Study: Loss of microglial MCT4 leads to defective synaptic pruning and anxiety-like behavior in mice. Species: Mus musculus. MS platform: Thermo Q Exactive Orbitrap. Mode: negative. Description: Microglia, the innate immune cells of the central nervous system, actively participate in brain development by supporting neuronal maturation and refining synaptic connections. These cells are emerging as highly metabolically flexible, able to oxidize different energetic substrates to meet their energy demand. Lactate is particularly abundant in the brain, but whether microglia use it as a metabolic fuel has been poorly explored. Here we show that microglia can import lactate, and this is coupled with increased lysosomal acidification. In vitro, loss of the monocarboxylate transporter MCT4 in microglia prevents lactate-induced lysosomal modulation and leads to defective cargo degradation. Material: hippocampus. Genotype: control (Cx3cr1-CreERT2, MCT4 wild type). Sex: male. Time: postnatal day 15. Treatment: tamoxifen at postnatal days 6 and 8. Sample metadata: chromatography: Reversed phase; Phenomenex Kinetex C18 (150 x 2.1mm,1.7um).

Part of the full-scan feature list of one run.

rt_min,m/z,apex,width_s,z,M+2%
3.64,197.076,8.0e3,6,-,-
3.64,228.100,7.4e3,5,-,-
3.64,723.517,7.1e3,2,-,-
3.64,161.099,7.0e3,4,-,-
3.67,128.011,2.9e4,6,-,-
3.67,211.073,2.7e4,19,-,-
3.67,200.057,2.3e4,3,-,-
3.67,195.041,1.7e4,12,-,-
3.67,166.015,1.6e4,8,-,-
3.67,202.036,1.3e4,34,-,-
3.67,225.052,1.3e4,10,-,-
3.67,221.057,1.1e4,4,-,-
3.67,224.068,1.1e4,15,-,-
3.67,149.082,9.7e3,6,-,-
3.67,235.073,9.3e3,11,-,-
3.67,237.053,8.7e3,10,-,-
3.67,156.019,8.1e3,3,-,-
3.67,236.069,8.1e3,15,-,-
3.67,129.044,8.1e3,7,-,-
3.67,223.037,7.0e3,4,-,-
3.67,214.036,6.9e3,4,-,-
3.67,193.026,6.6e3,4,-,-
3.68,174.030,7.7e3,3,-,-
3.68,147.019,5.9e3,4,-,-
3.69,193.072,7.7e3,3,-,-
3.69,642.574,5.6e3,4,-,-
3.69,106.043,2.9e4,7,-,-
3.69,139.025,7.0e3,5,-,-
3.70,444.244,1.2e4,23,-,-
3.70,618.484,1.0e4,27,-,-
3.70,279.233,8.4e3,7,-,-
3.70,403.288,7.5e3,6,-,-
3.71,305.197,7.4e4,20,-,-
3.71,365.164,1.6e4,21,-,-
3.71,468.288,1.0e4,10,-,-
3.71,187.081,8.2e3,7,-,-
3.71,151.061,7.5e3,3,-,-
3.71,387.293,6.7e3,5,-,-
3.72,98.023,4.6e4,4,-,-
3.72,128.011,1.7e4,3,-,-
3.72,92.032,8.4e3,4,-,-
3.72,161.099,6.7e3,3,-,-
3.73,112.998,1.5e4,5,-,-
3.73,536.406,7.2e3,3,-,-
3.73,344.173,6.0e3,3,-,-
3.73,389.335,5.9e3,4,-,-
3.73,116.931,5.9e4,3,-,-
3.73,137.939,5.1e4,4,-,-
3.73,97.064,2.2e4,6,-,-
3.73,180.033,1.6e4,6,-,-
3.73,261.098,7.5e3,3,-,-
3.73,164.034,6.6e3,2,-,-
3.74,519.390,1.1e5,3,1,-
3.74,790.536,9.0e4,5,1,19
3.74,207.105,5.9e4,21,-,-
3.74,687.578,3.9e4,3,1,-
3.74,722.513,3.2e4,4,1,-
3.74,117.054,2.1e4,7,-,-
3.74,788.521,2.0e4,3,-,-
3.74,160.867,1.8e4,4,-,-
3.74,112.014,1.6e4,3,-,-
3.74,838.536,1.5e4,2,-,-
3.74,85.173,1.3e4,4,-,-
3.74,866.465,1.2e4,3,-,-
3.74,453.270,1.2e4,3,-,-
3.74,154.050,1.1e4,4,-,-
3.74,117.931,1.1e4,5,-,-
3.74,579.357,9.8e3,4,-,-
3.74,216.051,8.3e3,7,-,-
3.75,774.544,9.1e4,5,1,19
3.75,748.528,3.4e4,4,1,-
3.75,764.522,3.2e4,5,1,-
3.75,814.540,3.1e4,5,1,-
3.75,762.506,2.9e4,4,1,-
3.75,200.985,2.9e4,3,-,-
3.75,773.532,1.9e4,5,-,-
3.75,287.113,1.8e4,3,-,-
3.75,231.123,1.6e4,2,-,-
3.75,243.087,1.5e4,4,-,-
3.75,760.490,9.3e3,2,-,-
3.75,259.082,8.7e3,2,-,-
3.76,231.087,7.7e4,3,-,-
3.76,169.833,7.1e4,2,-,-
3.76,351.203,7.0e4,3,1,-
3.76,130.956,6.4e4,2,-,-
3.76,92.926,6.3e4,2,-,-
3.76,818.591,4.8e4,3,-,-
3.76,245.103,4.4e4,7,-,-
3.76,94.923,4.0e4,2,-,-
3.76,229.108,3.7e4,2,-,-
3.76,528.309,3.3e4,3,-,-
3.76,273.134,3.1e4,4,-,-
3.76,257.103,2.6e4,3,-,-
3.76,500.277,2.5e4,6,-,-
3.76,213.076,2.5e4,4,-,-
3.76,524.278,2.3e4,2,-,-
3.76,844.606,2.3e4,4,-,-
3.76,478.293,2.1e4,2,-,-
3.76,816.576,2.1e4,3,-,-
3.76,271.118,2.0e4,4,-,-
3.76,227.092,1.9e4,4,-,-
3.76,301.129,1.4e4,2,-,-
3.76,315.145,1.4e4,4,-,-
3.76,359.171,1.3e4,4,-,-
3.76,111.007,1.0e4,7,-,-
3.76,221.081,1.0e4,4,-,-
3.76,134.046,1.1e5,2,-,-
3.76,130.943,7.9e4,1,-,-
3.76,102.955,6.5e4,1,-,-
3.76,136.862,5.7e4,1,-,-
3.76,122.071,5.4e4,2,-,-
3.76,208.934,5.3e4,1,-,-
3.76,259.118,4.7e4,3,-,-
3.76,243.123,3.4e4,3,-,-
3.76,199.097,2.9e4,3,-,-
3.76,196.024,2.7e4,1,-,-
3.76,257.139,2.7e4,2,-,-
3.76,241.108,1.7e4,3,-,-
3.77,129.054,1.1e5,3,-,-
3.77,212.925,1.0e5,2,-,-
3.77,215.092,9.8e4,4,-,-
3.77,174.991,9.6e4,3,-,-
3.77,271.940,9.6e4,2,-,-
3.77,210.930,9.4e4,2,-,-
3.77,99.924,8.3e4,4,-,-
3.77,212.834,8.2e4,2,-,-
3.77,215.128,7.8e4,2,-,-
3.77,87.007,6.8e4,8,-,-
3.77,71.012,6.8e4,5,-,-
3.77,168.988,6.6e4,2,-,-
3.77,153.867,6.3e4,2,-,-
3.77,229.144,6.1e4,2,-,-
3.77,132.952,5.5e4,2,-,-
3.77,143.070,5.3e4,5,-,-
3.77,147.945,5.2e4,2,-,-
3.77,103.039,4.8e4,2,-,-
3.77,135.970,4.8e4,2,-,-
3.77,161.912,4.8e4,3,-,-
3.77,241.144,4.1e4,2,-,-
3.77,105.959,3.7e4,2,-,-
3.77,112.987,3.7e4,2,-,-
3.77,157.086,3.6e4,4,-,-
3.77,142.974,3.4e4,2,-,-
3.77,315.181,3.1e4,1,-,-
3.77,185.117,3.1e4,3,-,-
3.77,212.979,3.0e4,3,-,-
3.77,137.034,2.7e4,4,-,-
3.77,137.023,1.9e4,2,-,-
3.77,255.087,1.6e4,3,-,-
3.77,131.070,1.6e4,3,-,-
3.78,214.832,9.3e4,2,-,-
3.78,554.346,9.1e4,4,1,-
3.78,243.160,8.9e4,1,-,-
3.78,100.966,8.9e4,3,-,-
3.78,129.018,8.8e4,3,-,-
3.78,214.921,8.7e4,3,-,-
3.78,75.007,8.4e4,5,-,-
3.78,171.101,7.7e4,2,-,-
3.78,213.149,5.5e4,2,-,-
3.78,582.377,4.9e4,4,1,-
3.78,155.962,4.3e4,2,-,-
3.78,85.006,4.3e4,1,-,-
3.78,580.361,4.3e4,4,-,-
3.78,85.028,3.6e4,5,-,-
3.78,138.969,3.5e4,3,-,-
3.78,215.009,3.3e4,4,-,-
3.78,72.992,3.0e4,9,-,-
3.78,144.973,2.8e4,3,-,-
3.78,540.330,2.8e4,3,-,-
3.78,149.943,2.6e4,2,-,-
3.78,171.019,2.2e4,5,-,-
3.78,100.002,1.6e4,3,-,-
3.78,298.878,1.0e5,2,-,-
3.78,440.812,9.0e4,1,-,-
3.78,319.884,8.6e4,3,-,-
3.78,181.939,8.4e4,3,-,-
3.78,265.148,6.0e4,1,-,-
3.78,160.933,5.7e4,5,-,-
3.78,460.820,5.6e4,1,-,-
3.78,520.786,5.1e4,1,-,-
3.78,182.936,5.0e4,3,-,-
3.78,284.914,4.8e4,2,-,-
3.78,194.927,4.5e4,1,-,-
3.78,281.866,3.9e4,2,-,-
3.78,286.910,3.8e4,2,-,-
3.78,458.824,3.7e4,2,-,-
3.78,78.964,3.7e4,3,-,-
3.78,624.314,3.7e4,2,-,-
3.78,498.783,3.6e4,1,-,-
3.78,456.783,2.9e4,2,-,-
3.78,761.581,2.5e4,5,-,-
3.78,834.528,2.1e4,7,-,-
3.78,420.971,2.0e4,2,-,-
3.78,143.914,1.9e4,4,-,-
3.78,227.040,1.8e4,14,-,-
3.78,480.309,1.7e4,6,-,-
3.79,260.913,1.1e5,2,-,-
3.79,179.943,1.1e5,5,-,-
3.79,241.906,1.1e5,3,-,-
3.79,99.970,8.0e4,4,-,-
